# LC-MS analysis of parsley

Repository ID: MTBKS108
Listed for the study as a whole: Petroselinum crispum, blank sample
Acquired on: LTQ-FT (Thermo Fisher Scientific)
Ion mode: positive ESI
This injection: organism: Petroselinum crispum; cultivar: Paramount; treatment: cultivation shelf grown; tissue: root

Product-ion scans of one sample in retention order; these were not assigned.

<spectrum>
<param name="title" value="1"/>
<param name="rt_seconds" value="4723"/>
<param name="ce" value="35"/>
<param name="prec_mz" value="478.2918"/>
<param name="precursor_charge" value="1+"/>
<m_z>337.323 338.401 460.295 461.384</m_z>
<height>100 34 5 2</height>
</spectrum>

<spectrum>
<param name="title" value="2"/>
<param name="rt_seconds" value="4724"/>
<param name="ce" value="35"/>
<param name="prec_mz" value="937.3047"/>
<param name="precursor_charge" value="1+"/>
<m_z>771.112 661.268 799.519 633.360 919.409 753.257 798.763 796.063 892.965 723.599 781.288 481.465 920.481 679.455 873.302 763.542 717.432 875.511 785.614 848.315 337.198 391.290</m_z>
<height>100 99 90 83 69 57 43 25 22 21 21 18 17 17 16 14 13 13 12 11 10 10</height>
</spectrum>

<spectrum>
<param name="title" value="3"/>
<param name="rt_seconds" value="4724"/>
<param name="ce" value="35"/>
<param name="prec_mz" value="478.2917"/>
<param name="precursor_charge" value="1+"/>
<m_z>337.328 460.416</m_z>
<height>100 4</height>
</spectrum>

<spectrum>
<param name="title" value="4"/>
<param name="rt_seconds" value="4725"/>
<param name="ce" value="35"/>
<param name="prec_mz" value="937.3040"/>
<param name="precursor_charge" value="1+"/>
<m_z>798.454 919.458 816.440 920.283 918.554 770.257 784.501 893.617 753.617 864.886 890.829 766.701 849.613 901.644 844.276 808.175 393.007 547.082 833.591 755.143 928.207 605.773</m_z>
<height>100 88 53 48 41 39 38 33 29 26 24 23 21 18 17 17 16 16 16 15 14 13</height>
</spectrum>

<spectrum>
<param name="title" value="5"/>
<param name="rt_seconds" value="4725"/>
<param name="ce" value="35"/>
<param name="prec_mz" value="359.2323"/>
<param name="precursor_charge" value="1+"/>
<m_z>342.282 341.425 331.334 314.269 276.296 324.311 317.298 282.168 300.227 313.143 296.276 299.285 323.686 259.281 240.187 306.298 188.097 258.271 150.070 256.209 217.183 184.144</m_z>
<height>100 33 14 13 11 10 7 5 5 4 4 3 2 2 2 2 2 2 2 1 1 1</height>
</spectrum>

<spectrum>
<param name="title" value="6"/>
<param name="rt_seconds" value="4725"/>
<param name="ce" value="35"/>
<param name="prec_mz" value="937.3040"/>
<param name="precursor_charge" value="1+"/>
<m_z>633.395 799.112 919.359 770.850 661.326 901.442 780.971 771.522 753.394 920.508 891.266 679.216 781.589 782.236 635.233 725.367 678.454 862.605 660.700 727.534 762.310 873.592</m_z>
<height>100 99 65 48 46 33 31 29 27 26 20 17 16 15 14 12 12 11 10 10 10 9</height>
</spectrum>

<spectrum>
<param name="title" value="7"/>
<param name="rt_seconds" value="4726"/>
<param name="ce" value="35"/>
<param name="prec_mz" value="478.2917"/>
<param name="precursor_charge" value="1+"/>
<m_z>337.347 338.353 460.302 461.376</m_z>
<height>100 61 5 4</height>
</spectrum>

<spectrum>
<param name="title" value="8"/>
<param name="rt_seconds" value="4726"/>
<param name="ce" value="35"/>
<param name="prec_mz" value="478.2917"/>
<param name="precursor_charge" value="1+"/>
<m_z>337.326 460.265</m_z>
<height>100 3</height>
</spectrum>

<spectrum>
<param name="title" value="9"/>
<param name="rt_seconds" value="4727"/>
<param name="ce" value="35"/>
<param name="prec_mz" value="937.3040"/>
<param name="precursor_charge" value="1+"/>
<m_z>918.529 770.218 784.344 654.553 919.517 893.683 821.652 766.711 877.744 916.237 783.506 615.711 609.354 623.886 713.533 758.781 847.678 922.781 333.316 771.889 681.691 899.965</m_z>
<height>100 61 50 50 47 45 44 39 34 33 32 29 23 23 23 22 22 21 19 18 17 17</height>
</spectrum>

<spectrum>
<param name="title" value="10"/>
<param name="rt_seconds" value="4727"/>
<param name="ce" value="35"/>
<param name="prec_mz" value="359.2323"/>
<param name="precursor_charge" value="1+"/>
<m_z>342.274 341.383 331.387 314.301 324.242 317.317 300.371 299.250 296.200 313.337 282.320 259.245 256.165 323.244 240.139 258.196 149.982 188.127 288.287 231.174 306.252 217.098</m_z>
<height>100 31 14 11 10 6 4 3 3 3 3 3 2 2 2 2 2 2 2 1 1 1</height>
</spectrum>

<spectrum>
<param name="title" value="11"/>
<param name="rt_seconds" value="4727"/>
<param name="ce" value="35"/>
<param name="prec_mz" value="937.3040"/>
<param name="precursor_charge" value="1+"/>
<m_z>633.318 799.452 771.083 753.388 919.491 661.296 798.549 781.534 818.391 567.529 920.374 612.534 817.532 893.734 863.369 763.335 873.356 541.425 910.404 832.246 627.470 679.400</m_z>
<height>100 92 79 74 72 65 61 60 58 39 35 34 33 31 31 30 29 29 28 26 24 21</height>
</spectrum>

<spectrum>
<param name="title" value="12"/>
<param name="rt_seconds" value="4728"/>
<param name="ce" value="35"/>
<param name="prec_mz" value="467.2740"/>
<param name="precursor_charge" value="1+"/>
<m_z>435.326 403.282 386.401 449.352 417.454 338.320 418.363 308.258 422.355 448.281</m_z>
<height>100 97 6 4 4 2 2 2 1 1</height>
</spectrum>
